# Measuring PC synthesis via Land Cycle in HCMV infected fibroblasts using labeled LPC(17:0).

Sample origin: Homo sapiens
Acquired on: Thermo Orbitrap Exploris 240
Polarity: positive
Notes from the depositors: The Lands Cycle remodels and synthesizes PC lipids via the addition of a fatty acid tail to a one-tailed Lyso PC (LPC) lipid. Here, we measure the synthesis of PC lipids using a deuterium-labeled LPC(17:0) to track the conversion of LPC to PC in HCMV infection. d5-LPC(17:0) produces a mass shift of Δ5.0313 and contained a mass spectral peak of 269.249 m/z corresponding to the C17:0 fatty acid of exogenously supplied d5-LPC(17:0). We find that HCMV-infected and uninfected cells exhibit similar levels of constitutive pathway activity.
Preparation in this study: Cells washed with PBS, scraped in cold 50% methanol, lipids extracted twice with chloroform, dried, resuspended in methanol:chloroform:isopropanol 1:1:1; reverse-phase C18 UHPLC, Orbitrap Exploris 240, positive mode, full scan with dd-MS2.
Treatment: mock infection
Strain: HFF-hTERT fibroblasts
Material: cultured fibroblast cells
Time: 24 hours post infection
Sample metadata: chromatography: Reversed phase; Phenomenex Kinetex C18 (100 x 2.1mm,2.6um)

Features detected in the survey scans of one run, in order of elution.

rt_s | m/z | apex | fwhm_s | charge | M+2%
728 | 904.834 | 5.1e5 | 8 | - | -
728 | 921.731 | 2.3e5 | 7 | 1 | -
728 | 742.650 | 2.2e5 | 4 | 1 | -
728 | 827.747 | 1.3e5 | 3 | - | -
728 | 762.219 | 8.3e4 | 33 | - | -
729 | 693.637 | 3.1e5 | 10 | - | -
729 | 883.715 | 1.7e5 | 8 | 1 | 25
729 | 826.743 | 1.5e5 | 5 | - | -
729 | 747.605 | 9.2e4 | 4 | 1 | -
729 | 1020.895 | 8.3e4 | 8 | - | -
729 | 973.744 | 6.9e4 | 9 | - | -
730 | 913.895 | 8.6e4 | 4 | 1 | -
731 | 829.726 | 6.5e5 | 5 | 1 | 21
731 | 866.818 | 2.9e5 | 4 | - | -
731 | 829.801 | 8.6e4 | 4 | - | -
731 | 830.804 | 8.0e4 | 4 | - | -
731 | 894.842 | 4.4e5 | 11 | 1 | 18
731 | 912.801 | 3.7e5 | 13 | 1 | -
731 | 996.895 | 2.9e5 | 8 | 1 | -
731 | 845.700 | 8.2e4 | 4 | 1 | -
731 | 974.817 | 7.0e4 | 9 | - | -
732 | 917.757 | 9.5e4 | 8 | 1 | -
732 | 1035.914 | 9.0e4 | 18 | - | -
734 | 762.713 | 1.2e5 | 8 | 1 | -
734 | 734.681 | 1.0e5 | 4 | - | -
734 | 804.755 | 8.2e4 | 8 | - | -
735 | 893.757 | 6.5e5 | 9 | - | -
735 | 692.634 | 5.7e5 | 11 | - | -
735 | 697.589 | 3.9e5 | 10 | 1 | -
735 | 680.634 | 1.2e5 | 7 | 1 | -
735 | 909.731 | 9.2e4 | 8 | 1 | -
735 | 855.817 | 7.3e5 | 6 | 1 | 18
735 | 776.728 | 7.3e5 | 6 | 1 | 18
735 | 939.911 | 4.6e5 | 7 | 1 | 24
735 | 977.926 | 2.7e5 | 8 | - | -
735 | 871.715 | 2.1e5 | 7 | 1 | 36
735 | 860.772 | 1.6e5 | 8 | 1 | -
735 | 685.590 | 1.0e5 | 8 | 1 | -
735 | 924.733 | 8.2e4 | 6 | - | -
735 | 371.316 | 7.3e4 | 33 | - | -
735 | 897.863 | 7.0e4 | 8 | - | -
736 | 893.834 | 8.0e5 | 6 | - | -
736 | 892.833 | 6.5e5 | 6 | - | -
736 | 577.519 | 1.2e5 | 10 | - | -
736 | 930.849 | 2.4e5 | 10 | - | -
736 | 1480.325 | 1.6e5 | 4 | 1 | 67
736 | 684.665 | 1.3e5 | 4 | - | -
736 | 663.548 | 1.3e5 | 4 | 1 | -
736 | 765.732 | 8.1e4 | 4 | 1 | -
737 | 890.808 | 6.4e5 | 10 | - | -
737 | 894.760 | 4.9e5 | 9 | 1 | -
737 | 1272.158 | 4.9e5 | 4 | 1 | 45
737 | 642.618 | 4.8e5 | 4 | 1 | -
737 | 712.697 | 2.4e5 | 4 | 1 | -
737 | 1267.203 | 1.9e5 | 3 | 1 | 55
737 | 978.930 | 1.6e5 | 11 | - | -
737 | 923.729 | 1.1e5 | 6 | - | -
737 | 409.383 | 9.9e4 | 4 | - | -
737 | 1897.748 | 8.3e4 | 3 | - | -
737 | 1037.852 | 7.0e4 | 3 | - | -
738 | 718.650 | 4.0e5 | 5 | 1 | -
738 | 802.744 | 3.2e5 | 4 | 1 | -
738 | 938.817 | 1.5e5 | 10 | - | -
738 | 1351.298 | 1.4e5 | 3 | - | -
738 | 687.604 | 1.1e5 | 5 | - | -
738 | 1022.910 | 9.0e4 | 8 | 1 | -
738 | 910.788 | 6.7e4 | 3 | - | -
738 | 506.420 | 6.6e4 | 29 | - | -
738 | 723.605 | 1.4e5 | 5 | 1 | -
738 | 613.182 | 8.4e4 | 21 | - | -
738 | 835.238 | 8.0e4 | 9 | - | -
739 | 1721.467 | 7.7e4 | 4 | 1 | -
740 | 886.788 | 3.6e5 | 7 | 1 | -
740 | 897.731 | 3.1e5 | 8 | 1 | 23
740 | 1298.173 | 2.7e5 | 3 | 1 | 44
740 | 1293.220 | 1.7e5 | 4 | 1 | 60
740 | 1506.341 | 1.2e5 | 5 | 1 | -
740 | 884.767 | 1.1e5 | 8 | - | -
740 | 939.821 | 9.4e4 | 12 | - | -
740 | 955.773 | 8.2e4 | 4 | - | -
740 | 371.101 | 6.6e4 | 51 | - | -
740 | 531.462 | 6.5e4 | 55 | - | -
740 | 966.734 | 7.6e4 | 6 | - | -
741 | 949.744 | 1.6e5 | 4 | 1 | -
741 | 918.848 | 9.6e5 | 6 | 1 | -
741 | 1063.867 | 1.0e5 | 6 | - | -
741 | 758.567 | 9.6e4 | 6 | - | -
741 | 651.607 | 8.1e4 | 4 | - | -
741 | 335.279 | 6.7e4 | 23 | - | -
741 | 574.316 | 6.4e4 | 30 | - | -
742 | 710.681 | 8.3e5 | 4 | 1 | -
742 | 926.817 | 5.8e5 | 13 | 1 | -
742 | 1532.357 | 3.4e5 | 4 | 1 | 64
742 | 695.646 | 3.4e5 | 4 | 1 | 15
742 | 724.697 | 3.2e5 | 4 | 1 | -
742 | 950.816 | 2.4e5 | 8 | 1 | -
742 | 967.933 | 2.3e5 | 7 | - | -
742 | 741.577 | 1.8e5 | 5 | 1 | -
742 | 397.383 | 1.6e5 | 3 | - | -
742 | 1403.329 | 1.6e5 | 4 | 1 | -
